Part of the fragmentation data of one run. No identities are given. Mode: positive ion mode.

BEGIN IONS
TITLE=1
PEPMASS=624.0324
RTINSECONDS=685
393.969 3
413.973 2
415.972 2
475.993 3
477.988 5
540.005 12
558.014 4
622.028 100
END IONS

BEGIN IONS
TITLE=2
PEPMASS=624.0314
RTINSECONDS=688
393.970 3
413.976 2
455.984 3
475.992 3
477.988 6
540.006 12
558.015 4
622.029 100
624.029 2
END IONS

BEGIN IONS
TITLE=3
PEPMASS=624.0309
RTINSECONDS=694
393.969 3
455.985 3
475.991 3
477.987 5
540.004 11
558.013 4
622.029 100
624.031 2
END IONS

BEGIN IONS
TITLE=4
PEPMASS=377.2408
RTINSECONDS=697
131.002 36
167.036 38
170.994 44
174.991 44
184.985 44
185.009 86
189.005 100
199.002 56
199.026 68
203.021 47
END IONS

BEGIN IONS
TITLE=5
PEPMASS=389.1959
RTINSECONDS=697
157.014 51
170.995 62
174.989 99
177.018 80
184.983 100
185.009 48
189.004 63
191.037 55
199.025 86
251.054 42
END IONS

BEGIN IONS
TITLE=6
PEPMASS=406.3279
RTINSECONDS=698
100.989 12
112.998 14
169.002 17
189.003 13
287.826 13
333.198 14
339.218 43
360.323 100
361.323 35
406.324 53
END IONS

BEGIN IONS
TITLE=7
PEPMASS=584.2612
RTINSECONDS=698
226.109 2
227.115 6
271.144 4
286.129 25
287.133 4
297.121 4
299.138 100
300.141 21
558.016 5
584.256 4
END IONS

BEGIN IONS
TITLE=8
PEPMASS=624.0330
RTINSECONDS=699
393.969 3
415.971 2
455.986 3
475.992 3
477.987 5
540.005 13
558.015 4
622.029 100
END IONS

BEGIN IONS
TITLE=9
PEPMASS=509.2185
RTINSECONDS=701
106.082 3
168.006 3
176.983 3
177.158 3
206.255 3
220.903 3
359.940 3
406.252 3
455.192 3
509.220 100
END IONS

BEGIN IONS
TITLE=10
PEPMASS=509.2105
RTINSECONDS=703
187.003 5
191.064 4
202.030 4
233.060 4
367.181 4
382.038 4
395.343 4
421.058 4
507.350 4
509.213 100
END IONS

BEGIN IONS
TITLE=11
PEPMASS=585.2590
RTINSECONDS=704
259.122 7
271.146 10
284.108 11
286.125 16
299.133 100
300.138 27
327.220 11
511.224 7
558.009 15
559.014 9
END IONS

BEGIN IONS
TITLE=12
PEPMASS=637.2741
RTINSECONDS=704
147.109 19
239.033 11
337.007 43
393.066 56
525.157 41
526.156 12
581.215 100
582.216 41
583.219 11
637.274 31
END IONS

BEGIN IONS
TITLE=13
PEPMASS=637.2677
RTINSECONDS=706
147.108 11
239.032 10
337.004 41
393.062 34
469.089 8
525.148 43
526.151 11
581.209 100
582.212 35
637.266 30
END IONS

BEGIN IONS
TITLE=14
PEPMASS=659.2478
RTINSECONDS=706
102.061 3
148.112 2
152.079 2
203.024 2
204.072 3
247.197 3
353.222 3
391.139 3
581.205 3
659.247 100
END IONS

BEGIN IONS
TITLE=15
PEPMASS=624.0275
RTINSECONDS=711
331.951 2
393.966 4
413.972 2
455.983 3
475.990 3
477.984 7
540.001 14
558.011 5
622.024 100
624.027 3
END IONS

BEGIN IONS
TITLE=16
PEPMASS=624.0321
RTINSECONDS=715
393.970 5
413.974 2
415.972 2
455.986 3
475.994 3
477.988 5
540.004 12
558.015 5
622.029 100
624.034 3
END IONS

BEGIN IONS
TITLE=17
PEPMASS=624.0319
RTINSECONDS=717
393.969 4
415.971 2
455.986 4
475.992 3
477.988 6
540.006 15
558.015 4
622.029 100
624.031 2
END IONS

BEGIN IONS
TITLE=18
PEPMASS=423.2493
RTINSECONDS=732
116.983 41
158.994 54
170.994 100
173.010 41
174.988 52
185.010 44
189.004 49
199.001 41
199.022 43
359.204 43
END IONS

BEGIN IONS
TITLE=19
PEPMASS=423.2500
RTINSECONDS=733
158.995 74
170.993 100
173.010 66
174.991 97
184.984 81
185.009 66
187.025 51
189.005 87
195.066 53
359.202 58
END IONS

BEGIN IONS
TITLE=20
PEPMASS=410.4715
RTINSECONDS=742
130.999 11
142.997 8
155.019 8
201.019 8
213.041 10
214.253 10
235.073 8
239.034 8
286.132 8
410.469 100
END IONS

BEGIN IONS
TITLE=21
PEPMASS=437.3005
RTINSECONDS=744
94.989 10
113.000 57
169.026 100
171.031 10
175.006 11
228.909 11
243.086 13
264.329 10
309.149 10
336.016 10
END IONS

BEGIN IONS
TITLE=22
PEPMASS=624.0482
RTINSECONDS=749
331.961 2
393.978 3
455.997 3
476.004 3
477.999 4
540.017 11
558.028 4
622.043 100
624.047 2
END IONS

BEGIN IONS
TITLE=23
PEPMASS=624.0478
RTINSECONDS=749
331.961 2
393.980 3
455.996 4
476.004 4
478.000 5
540.018 14
558.029 4
622.044 100
624.047 2
END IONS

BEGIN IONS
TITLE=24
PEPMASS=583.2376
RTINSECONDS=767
125.994 3
248.173 3
254.095 3
287.944 5
289.951 3
316.808 3
413.987 3
517.482 3
558.022 6
583.238 100
END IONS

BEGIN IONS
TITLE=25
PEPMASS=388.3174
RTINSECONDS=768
49.070 7
107.075 7
111.044 6
121.034 6
149.022 100
167.031 9
217.885 6
251.967 6
323.928 6
342.176 6
END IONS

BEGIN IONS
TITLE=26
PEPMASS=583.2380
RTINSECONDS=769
119.089 7
123.996 7
161.124 7
235.113 8
253.161 8
285.806 7
325.202 7
558.020 7
559.009 7
583.238 100
END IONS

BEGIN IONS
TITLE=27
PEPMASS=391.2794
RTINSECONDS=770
91.053 11
122.973 13
130.921 9
149.023 100
178.156 11
187.028 10
247.166 11
301.063 10
389.251 13
389.336 28
END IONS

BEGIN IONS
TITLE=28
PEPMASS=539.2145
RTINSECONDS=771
102.089 13
132.102 11
286.980 11
314.167 12
331.980 11
368.139 15
421.387 12
467.312 11
480.475 11
539.210 100
END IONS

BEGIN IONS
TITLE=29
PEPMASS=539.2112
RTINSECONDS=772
178.042 9
187.172 9
280.958 9
315.960 10
322.985 10
339.010 9
350.179 13
431.757 9
485.485 10
539.211 100
END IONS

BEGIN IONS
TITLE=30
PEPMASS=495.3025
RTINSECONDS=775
104.109 10
184.074 15
184.886 10
210.111 10
301.217 11
356.959 12
367.742 9
421.341 9
441.797 9
495.303 100
END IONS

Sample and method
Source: Homo sapiens
Acquired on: maXis
Study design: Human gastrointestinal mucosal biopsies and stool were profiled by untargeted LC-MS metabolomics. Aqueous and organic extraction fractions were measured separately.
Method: aqueous extract, maXis
Material: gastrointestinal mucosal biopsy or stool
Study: Human dataset
